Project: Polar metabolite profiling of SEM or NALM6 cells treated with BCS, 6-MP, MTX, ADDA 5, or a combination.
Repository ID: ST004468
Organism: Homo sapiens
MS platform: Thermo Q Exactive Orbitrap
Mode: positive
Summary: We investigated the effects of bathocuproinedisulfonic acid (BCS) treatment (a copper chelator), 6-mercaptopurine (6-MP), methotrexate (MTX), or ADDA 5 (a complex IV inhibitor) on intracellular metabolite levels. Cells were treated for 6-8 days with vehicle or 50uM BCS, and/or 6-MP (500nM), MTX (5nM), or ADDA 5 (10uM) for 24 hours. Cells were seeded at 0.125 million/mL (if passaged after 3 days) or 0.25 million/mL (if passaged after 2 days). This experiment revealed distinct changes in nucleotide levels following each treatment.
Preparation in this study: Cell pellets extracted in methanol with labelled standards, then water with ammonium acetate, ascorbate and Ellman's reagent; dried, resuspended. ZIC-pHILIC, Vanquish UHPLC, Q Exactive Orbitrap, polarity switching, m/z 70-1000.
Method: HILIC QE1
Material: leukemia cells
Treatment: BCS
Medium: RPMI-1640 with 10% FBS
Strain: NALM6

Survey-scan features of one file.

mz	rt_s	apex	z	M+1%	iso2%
263.069	190	2.8e5	-	-	-
135.055	190	2.7e5	-	-	-
146.117	190	2.4e5	-	-	-
192.081	190	2.0e5	-	-	-
90.547	190	1.8e5	-	-	-
374.362	190	1.8e5	-	-	-
427.166	190	1.7e5	-	-	-
328.175	190	1.7e5	-	-	-
185.078	192	7.1e5	-	-	-
119.060	192	6.3e5	-	-	-
329.097	192	6.1e5	-	-	-
267.083	192	4.7e5	-	-	-
185.023	192	4.6e5	-	-	-
200.102	192	3.6e5	-	-	-
168.078	192	3.3e5	-	-	-
393.122	192	3.1e5	-	-	-
229.118	192	3.0e5	-	-	-
487.004	192	3.0e5	-	-	-
178.049	192	2.8e5	-	-	-
202.107	192	2.7e5	-	-	-
244.088	192	2.3e5	-	-	-
199.983	192	2.2e5	-	-	-
138.078	192	2.0e5	-	-	-
91.724	192	1.7e5	-	-	-
213.098	192	1.6e5	-	-	-
775.602	192	1.6e5	-	-	-
397.201	192	1.4e5	-	-	-
257.065	193	9.0e5	-	-	-
190.097	193	6.7e5	-	-	-
428.950	193	3.6e5	-	-	-
449.980	193	2.3e5	-	-	-
246.097	193	2.3e5	-	-	-
434.100	193	2.1e5	-	-	-
226.118	193	2.0e5	-	-	-
436.932	193	1.9e5	-	-	-
176.091	193	1.6e5	-	-	-
185.056	195	3.1e5	-	-	-
248.076	195	2.5e5	-	-	-
369.002	195	2.1e5	-	-	-
475.011	195	1.7e5	-	-	-
412.936	196	4.6e5	-	-	-
491.983	196	4.4e5	-	-	-
337.048	196	2.7e5	-	-	-
242.065	196	2.4e5	-	-	-
136.039	196	2.0e5	-	-	-
182.092	196	1.9e5	-	-	-
167.094	196	1.8e5	-	-	-
140.034	196	1.6e5	-	-	-
202.070	198	8.6e5	-	-	-
144.065	198	6.7e5	-	-	-
290.086	198	5.8e5	-	-	-
403.118	198	5.5e5	-	-	-
420.955	198	4.2e5	-	-	-
323.087	198	1.8e5	-	-	-
313.117	198	1.6e5	-	-	-
135.101	198	1.5e5	-	-	-
117.102	198	1.2e5	-	-	-
115.039	200	9.0e5	-	-	-
345.118	200	4.1e5	-	-	-
266.065	200	3.1e5	-	-	-
211.169	200	2.2e5	-	-	-
134.060	200	2.0e5	-	-	-
282.115	200	1.8e5	-	-	-
442.037	200	1.6e5	-	-	-
299.073	200	1.5e5	-	-	-
342.101	200	1.2e5	-	-	-
419.964	201	7.8e5	-	-	-
114.068	201	7.1e5	-	-	-
156.076	201	4.3e5	-	-	-
97.076	201	2.9e5	-	-	-
170.092	201	2.4e5	-	-	-
158.081	201	2.2e5	-	-	-
278.113	201	1.5e5	-	-	-
113.073	203	7.4e5	-	-	-
113.075	203	7.0e5	-	-	-
113.074	203	6.6e5	-	-	-
113.076	203	4.0e5	-	-	-
113.102	203	2.2e5	-	-	-
290.240	203	1.5e5	-	-	-
314.341	203	1.5e5	-	-	-
293.076	203	1.4e5	-	-	-
842.951	204	4.6e5	-	-	-
235.007	204	2.4e5	-	-	-
360.362	204	1.7e5	-	-	-
286.097	204	1.6e5	-	-	-
257.049	204	1.3e5	-	-	-
254.084	206	2.3e5	-	-	-
113.038	206	1.8e5	-	-	-
270.060	206	1.4e5	-	-	-
329.004	206	1.0e5	-	-	-
131.034	208	8.2e5	-	-	-
162.076	208	4.7e5	-	-	-
109.076	208	2.5e5	-	-	-
367.058	208	2.0e5	-	-	-
681.482	208	1.8e5	-	-	-
150.112	208	1.7e5	-	-	-
256.965	208	1.4e5	-	-	-
298.110	208	1.4e5	-	-	-
299.087	208	1.3e5	-	-	-
198.095	208	1.2e5	-	-	-
